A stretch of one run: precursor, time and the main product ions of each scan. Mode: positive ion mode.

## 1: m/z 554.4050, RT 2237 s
106.892 <5>, 108.113 <4>, 123.079 <4>, 123.116 <5>
255.230 <7>, 268.299 <8>, 270.249 <5>, 296.331 <74>
297.334 <100>, 298.338 <8>, 300.324 <7>, 301.328 <6>
453.383 <15>, 469.365 <6>, 481.486 <5>, 521.892 <4>
535.601 <36>, 542.081 <4>

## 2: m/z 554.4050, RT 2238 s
168.037 <5>, 281.222 <5>, 282.273 <6>, 325.342 <4>
342.425 <5>, 431.454 <9>, 435.471 <5>, 453.512 <15>
465.414 <7>, 466.879 <9>, 469.371 <11>, 478.092 <6>
493.483 <5>, 494.464 <16>, 495.301 <8>, 496.496 <15>
497.416 <7>, 498.497 <10>, 501.566 <9>, 508.588 <7>
509.601 <6>, 510.599 <7>, 519.534 <34>, 522.548 <4>
524.360 <6>, 526.120 <4>, 536.203 <95>, 536.923 <44>
537.588 <100>

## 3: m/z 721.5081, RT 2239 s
184.084 <15>, 397.346 <11>, 423.288 <7>, 437.341 <8>
468.508 <11>, 531.550 <9>, 533.508 <8>, 535.483 <6>
547.533 <7>, 561.529 <8>, 571.500 <100>, 597.744 <7>
601.400 <7>, 606.820 <14>, 610.558 <6>, 616.818 <6>
621.785 <6>, 623.741 <7>, 630.840 <7>, 633.658 <8>
636.351 <15>, 645.699 <7>, 647.563 <8>, 655.245 <6>
661.583 <25>, 663.700 <21>, 672.631 <7>, 675.589 <10>
677.519 <10>, 685.588 <10>, 689.425 <14>, 697.680 <13>
702.921 <17>, 703.743 <45>, 704.657 <20>, 710.244 <15>

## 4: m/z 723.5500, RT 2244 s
95.086 <6>, 106.890 <6>, 109.101 <6>, 123.041 <7>
133.086 <7>, 146.983 <9>, 149.887 <5>, 155.991 <4>
177.165 <4>, 184.073 <29>, 187.844 <4>, 191.805 <4>
211.093 <16>, 235.128 <4>, 259.258 <4>, 373.673 <4>
435.236 <13>, 481.385 <9>, 503.373 <8>, 505.346 <17>
536.454 <4>, 691.475 <100>

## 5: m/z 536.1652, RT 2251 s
149.045 <52>, 167.055 <16>, 221.084 <10>, 223.063 <10>
239.095 <7>, 281.051 <59>, 299.062 <100>, 326.966 <5>
341.018 <8>, 344.976 <22>, 359.029 <14>, 415.036 <46>

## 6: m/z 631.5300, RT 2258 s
431.406 <5>, 432.423 <13>, 433.413 <13>, 476.513 <6>
477.514 <5>, 489.508 <6>, 517.543 <7>, 518.554 <58>
519.491 <100>, 544.603 <5>, 545.552 <15>

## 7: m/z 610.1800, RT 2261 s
149.045 <22>, 167.055 <7>, 221.084 <32>, 225.043 <4>
239.095 <21>, 266.999 <6>, 281.051 <16>, 285.009 <44>
299.062 <28>, 344.976 <7>, 355.070 <100>, 400.984 <14>
415.036 <9>, 418.995 <12>

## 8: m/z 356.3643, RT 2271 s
95.085 <4>, 100.076 <4>, 104.034 <14>, 282.315 <9>
284.331 <63>, 285.010 <23>, 286.009 <52>, 287.005 <16>
295.301 <8>, 300.201 <7>, 300.326 <24>, 308.331 <6>
310.345 <10>, 313.326 <4>, 326.341 <18>, 328.356 <8>
338.342 <100>

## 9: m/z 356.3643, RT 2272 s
104.087 <7>, 268.141 <13>, 269.118 <10>, 312.350 <4>
321.327 <5>, 328.382 <9>, 338.365 <100>, 339.274 <45>

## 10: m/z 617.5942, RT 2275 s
199.172 <8>, 227.208 <76>, 228.163 <15>, 235.265 <6>
255.238 <100>, 256.316 <16>, 279.319 <6>, 299.361 <6>
320.305 <38>, 333.047 <5>, 362.843 <7>, 398.699 <5>
406.706 <6>, 429.377 <5>, 443.041 <6>, 467.459 <5>
487.483 <9>, 501.371 <6>, 504.090 <8>, 505.595 <11>
513.405 <7>, 515.593 <5>, 517.397 <5>, 533.345 <11>
541.277 <7>, 557.614 <22>, 559.549 <18>, 561.560 <5>
572.493 <6>, 573.544 <11>, 581.767 <5>, 585.657 <5>
599.625 <52>, 600.577 <26>, 606.195 <5>, 608.981 <14>

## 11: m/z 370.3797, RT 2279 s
129.050 <9>, 147.033 <12>, 241.232 <9>, 245.218 <4>
259.284 <33>, 315.348 <5>, 335.383 <4>, 339.367 <10>
353.388 <75>, 355.046 <100>

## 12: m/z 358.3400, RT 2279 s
288.008 <6>, 296.331 <100>, 298.310 <9>, 340.358 <10>

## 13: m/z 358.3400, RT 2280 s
298.306 <100>, 299.081 <5>, 340.299 <24>, 341.272 <13>

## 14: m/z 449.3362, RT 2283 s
109.134 <4>, 123.115 <7>, 389.323 <10>, 393.326 <6>
413.485 <10>, 417.513 <5>, 419.512 <7>, 431.386 <100>
432.341 <13>, 433.267 <7>

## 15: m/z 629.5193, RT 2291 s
363.274 <2>, 431.336 <20>, 461.334 <3>, 475.398 <7>
487.398 <3>, 517.396 <39>, 543.461 <8>, 614.499 <2>
629.521 <100>

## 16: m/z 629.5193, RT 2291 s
431.408 <17>, 461.487 <5>, 487.501 <7>, 517.470 <100>
543.548 <15>

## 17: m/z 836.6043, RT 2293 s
227.150 <100>, 227.816 <6>, 487.359 <6>, 651.632 <12>
749.639 <4>, 819.594 <26>

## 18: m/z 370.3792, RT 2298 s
124.154 <4>, 314.384 <14>, 323.345 <9>, 334.363 <20>
335.407 <9>, 352.382 <100>

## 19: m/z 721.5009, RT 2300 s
184.073 <100>, 185.077 <6>, 213.148 <8>, 309.277 <11>
310.283 <6>

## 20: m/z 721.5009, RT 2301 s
184.053 <23>, 309.199 <31>, 353.173 <40>, 369.347 <9>
379.968 <14>, 395.337 <11>, 437.352 <11>, 459.390 <10>
465.233 <15>, 467.452 <23>, 519.289 <12>, 521.523 <9>
561.390 <13>, 580.765 <10>, 595.465 <14>, 597.582 <26>
606.827 <39>, 609.528 <15>, 623.654 <16>, 635.814 <14>
639.815 <14>, 640.732 <13>, 647.616 <22>, 657.701 <21>
661.462 <59>, 662.672 <16>, 663.654 <64>, 665.564 <12>
672.679 <29>, 677.663 <16>, 686.608 <16>, 689.474 <22>
691.679 <13>, 702.636 <17>, 703.581 <100>, 704.639 <67>

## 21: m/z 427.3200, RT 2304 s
111.051 <5>, 129.099 <9>, 185.056 <22>, 189.208 <8>
203.141 <12>, 217.148 <10>, 259.206 <5>, 269.163 <91>
279.208 <6>, 287.287 <19>, 297.292 <16>, 301.271 <10>
315.210 <73>, 327.279 <100>, 328.055 <4>, 353.117 <7>
355.336 <5>, 367.331 <13>, 371.119 <29>, 395.262 <4>
397.413 <16>, 399.438 <5>, 409.449 <77>, 410.435 <10>

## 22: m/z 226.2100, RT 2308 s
86.122 <18>, 100.132 <23>, 123.149 <5>, 141.186 <15>
150.037 <20>, 151.122 <5>, 155.006 <5>, 166.141 <51>
167.175 <100>, 181.154 <6>, 208.256 <52>, 209.201 <25>

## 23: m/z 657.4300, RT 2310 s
269.339 <8>, 309.073 <7>, 345.195 <8>, 363.398 <8>
373.377 <7>, 383.127 <7>, 423.365 <10>, 425.352 <8>
483.428 <7>, 501.442 <7>, 517.704 <9>, 527.367 <10>
531.490 <7>, 537.729 <27>, 545.476 <7>, 555.468 <17>
556.744 <9>, 559.691 <13>, 569.649 <9>, 572.287 <17>
573.296 <10>, 581.482 <16>, 583.435 <17>, 596.801 <8>
597.489 <24>, 598.636 <32>, 599.648 <18>, 601.420 <23>
603.095 <9>, 613.200 <11>, 615.584 <13>, 620.883 <11>
621.662 <18>, 625.597 <16>, 639.536 <100>, 640.574 <74>

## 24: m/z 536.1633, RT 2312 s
149.045 <50>, 167.055 <15>, 221.084 <10>, 223.063 <11>
239.095 <6>, 281.051 <58>, 299.061 <100>, 326.965 <4>
341.017 <9>, 344.976 <20>, 359.028 <16>, 415.036 <42>

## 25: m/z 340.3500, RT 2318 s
310.342 <14>, 312.351 <100>, 313.162 <4>, 322.329 <18>
323.306 <9>

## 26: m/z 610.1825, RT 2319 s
149.045 <16>, 167.055 <5>, 221.084 <25>, 239.094 <16>
281.051 <13>, 285.009 <27>, 299.061 <22>, 344.976 <5>
355.069 <100>, 400.984 <10>, 415.036 <10>, 418.995 <8>

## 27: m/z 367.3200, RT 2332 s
97.115 <5>, 111.134 <9>, 137.163 <5>, 138.866 <4>
149.147 <8>, 163.180 <7>, 165.213 <5>, 181.045 <4>
191.188 <10>, 240.256 <4>, 241.273 <7>, 254.277 <7>
255.254 <8>, 293.309 <5>, 297.351 <4>, 307.236 <7>
311.298 <17>, 331.395 <34>, 336.335 <5>, 339.366 <10>
348.697 <10>, 349.369 <100>, 350.180 <6>

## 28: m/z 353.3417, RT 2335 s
123.132 <13>, 125.099 <5>, 143.027 <6>, 151.186 <4>
167.084 <11>, 191.193 <8>, 227.274 <4>, 239.247 <5>
241.226 <5>, 265.221 <5>, 293.251 <6>, 297.355 <6>
317.392 <25>, 321.320 <7>, 335.282 <100>, 336.342 <15>

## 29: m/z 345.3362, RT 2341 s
95.085 <58>, 97.065 <37>, 102.053 <28>, 108.996 <27>
109.101 <90>, 111.117 <47>, 121.101 <70>, 123.042 <93>
123.118 <62>, 132.986 <38>, 133.103 <37>, 135.080 <100>
135.117 <79>, 137.132 <56>, 149.060 <51>, 149.131 <42>
159.079 <42>, 163.148 <51>, 177.129 <35>, 177.162 <39>
179.068 <30>, 187.112 <63>, 189.853 <28>, 197.077 <42>
201.127 <82>, 240.726 <36>, 266.160 <34>, 271.109 <44>
277.249 <34>, 310.883 <30>, 327.236 <54>, 327.268 <86>

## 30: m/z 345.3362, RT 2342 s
75.023 <13>, 93.005 <56>, 177.084 <10>, 191.229 <5>
197.156 <4>, 207.168 <6>, 213.206 <5>, 245.256 <5>
253.316 <7>, 271.169 <13>, 285.210 <7>, 289.319 <10>
309.367 <5>, 327.375 <100>, 328.180 <15>, 329.259 <9>
336.301 <5>

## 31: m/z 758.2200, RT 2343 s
149.045 <12>, 184.073 <100>, 221.084 <8>, 225.042 <7>
239.095 <6>, 281.051 <16>, 299.061 <27>, 341.017 <9>
355.069 <14>, 359.028 <18>, 415.036 <18>, 429.088 <10>
503.106 <5>

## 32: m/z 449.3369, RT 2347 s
123.164 <4>, 337.401 <4>, 371.222 <10>, 389.407 <11>
391.403 <10>, 393.252 <8>, 413.447 <14>, 417.399 <4>
419.461 <26>, 430.469 <4>, 431.451 <100>, 432.200 <7>
433.194 <8>

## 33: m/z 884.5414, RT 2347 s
92.879 <5>, 137.880 <5>, 160.074 <5>, 184.073 <30>
227.200 <100>, 255.231 <8>, 283.265 <7>, 545.262 <6>
703.708 <5>, 770.882 <6>, 797.506 <36>

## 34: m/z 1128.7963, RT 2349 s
227.103 <13>, 255.165 <100>, 255.797 <6>, 1110.931 <5>
1111.981 <44>

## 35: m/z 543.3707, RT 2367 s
235.169 <7>, 271.232 <6>, 273.280 <6>, 293.149 <4>
337.265 <7>, 339.274 <7>, 355.231 <4>, 369.349 <4>
383.382 <5>, 385.235 <6>, 411.364 <5>, 412.887 <9>
417.401 <4>, 425.291 <4>, 426.470 <5>, 427.200 <4>
433.507 <6>, 455.283 <6>, 469.438 <5>, 482.861 <5>
483.559 <12>, 485.472 <17>, 487.259 <58>, 496.377 <6>
498.706 <11>, 499.560 <6>, 508.249 <23>, 511.469 <6>
515.554 <5>, 525.376 <100>, 526.392 <68>, 527.305 <6>
534.845 <8>

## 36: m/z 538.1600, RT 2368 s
104.107 <10>, 149.045 <65>, 150.043 <9>, 151.041 <17>
167.056 <16>, 169.051 <5>, 221.084 <10>, 223.064 <9>
225.059 <7>, 239.094 <9>, 241.090 <4>, 281.051 <52>
282.051 <24>, 283.048 <57>, 299.061 <86>, 300.062 <42>
301.059 <100>, 322.915 <4>, 328.963 <4>, 341.019 <4>
343.015 <13>, 344.977 <8>, 345.975 <5>, 346.974 <17>
359.028 <9>, 360.030 <5>, 361.026 <25>, 415.036 <12>
416.036 <15>, 417.034 <98>, 419.853 <8>, 478.864 <16>
505.104 <19>

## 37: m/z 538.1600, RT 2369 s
281.102 <7>, 283.076 <10>, 505.189 <32>, 521.148 <100>

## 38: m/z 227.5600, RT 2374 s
125.166 <5>, 135.099 <5>, 142.149 <7>, 149.172 <5>
167.212 <22>, 168.153 <30>, 169.084 <39>, 170.047 <13>
171.210 <8>, 173.173 <5>, 181.153 <15>, 182.185 <7>
185.210 <6>, 191.162 <44>, 199.253 <9>, 209.204 <100>
210.217 <16>, 211.151 <13>

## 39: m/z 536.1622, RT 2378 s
149.045 <53>, 167.055 <16>, 221.084 <10>, 223.063 <10>
239.095 <7>, 281.051 <59>, 299.062 <100>, 326.966 <5>
341.018 <9>, 344.976 <24>, 359.029 <15>, 415.037 <39>

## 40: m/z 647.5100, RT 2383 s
184.055 <100>, 587.528 <4>, 591.549 <5>, 629.624 <23>
630.613 <5>, 647.519 <17>

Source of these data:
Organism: Homo sapiens
Instrument: LTQ Orbitrap Velos
Study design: Lipidomics of primary human lung fibroblasts infected with recombinant MERS coronavirus (icMERS-CoV) or mock-infected, sampled over a 0 to 48 h time course. The design aims to capture host lipid responses to infection.
Treatment: icMERS-CoV infection
Method: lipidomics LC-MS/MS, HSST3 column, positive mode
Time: 24 h
Material: primary lung fibroblasts
Project: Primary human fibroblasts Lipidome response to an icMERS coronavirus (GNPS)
